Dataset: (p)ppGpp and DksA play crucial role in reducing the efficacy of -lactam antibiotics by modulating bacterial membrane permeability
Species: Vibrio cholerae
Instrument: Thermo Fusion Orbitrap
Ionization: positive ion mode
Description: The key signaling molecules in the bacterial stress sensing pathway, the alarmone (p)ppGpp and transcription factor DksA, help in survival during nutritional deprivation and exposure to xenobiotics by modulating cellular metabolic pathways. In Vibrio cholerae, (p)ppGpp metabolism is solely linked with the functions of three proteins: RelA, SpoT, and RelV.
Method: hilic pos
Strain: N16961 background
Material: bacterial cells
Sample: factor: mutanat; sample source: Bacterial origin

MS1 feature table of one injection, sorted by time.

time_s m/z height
378 485.0456 1.5e4
378 473.0457 9.1e3
380 244.1292 7.3e4
380 106.0500 6.7e4
380 408.0902 6.4e4
380 180.0866 5.3e4
380 365.1054 5.2e4
380 581.0047 5.1e4
380 857.0083 4.3e4
380 589.0333 4.0e4
380 517.0123 3.9e4
380 145.0496 3.6e4
380 679.0650 3.4e4
380 533.0668 3.2e4
380 625.1352 3.1e4
380 308.0742 2.6e4
380 626.9893 2.4e4
380 407.1062 2.4e4
380 711.3729 2.4e4
380 501.0385 2.1e4
380 423.0898 1.9e4
380 140.9948 1.9e4
380 313.0296 1.9e4
380 359.0139 1.6e4
380 229.0108 1.3e4
380 290.0635 1.3e4
380 337.9522 1.2e4
380 81.0337 1.1e4
380 573.0593 1.1e4
380 894.9643 1.0e4
380 443.1063 9.8e3
380 157.0972 9.7e3
380 301.1507 9.3e3
380 331.0017 8.7e3
380 248.0319 8.5e3
380 557.0071 8.3e3
381 641.1091 7.4e4
381 393.0905 7.3e4
381 543.0487 7.3e4
381 268.0849 7.2e4
381 781.0964 7.0e4
381 129.1023 6.8e4
381 819.0522 6.7e4
381 366.0796 5.2e4
381 171.1128 4.9e4
381 190.1204 4.8e4
381 291.0476 4.5e4
381 449.1531 4.2e4
381 551.0773 3.9e4
381 258.1101 3.6e4
381 230.1136 3.4e4
381 325.1130 3.0e4
381 556.3215 2.9e4
381 470.3701 2.2e4
381 519.0513 2.1e4
381 491.0563 2.0e4
381 172.0968 2.0e4
381 226.1550 2.0e4
381 87.0554 1.8e4
381 84.0809 1.6e4
381 841.0347 1.6e4
381 803.0787 1.6e4
381 101.0598 1.5e4
381 487.2189 1.5e4
381 849.0630 1.4e4
381 433.0508 1.2e4
381 171.0053 1.1e4
381 178.0355 1.0e4
381 100.1122 9.7e3
381 200.0319 9.0e3
381 367.2382 8.9e3
381 99.0442 8.5e3
381 237.9788 6.3e3
381 112.0758 5.9e3
381 187.1264 5.4e3
383 498.0749 7.1e4
383 260.0530 6.0e4
383 256.0171 3.1e4
383 259.0214 3.1e4
383 276.0480 2.7e4
383 161.0921 2.4e4
383 297.2173 2.2e4
383 242.0424 2.0e4
383 315.0799 2.0e4
383 260.1969 1.8e4
383 241.0108 1.7e4
383 128.0707 1.5e4
383 343.1234 1.5e4
383 296.9773 1.2e4
383 223.0825 1.0e4
383 351.0588 9.7e3
383 520.0828 9.4e3
383 115.0867 8.8e3
385 238.0451 7.3e4
385 159.0764 5.5e4
385 168.0768 5.3e4
385 552.0047 4.7e4
385 291.9749 4.6e4
385 722.2493 2.9e4
385 108.0557 2.2e4
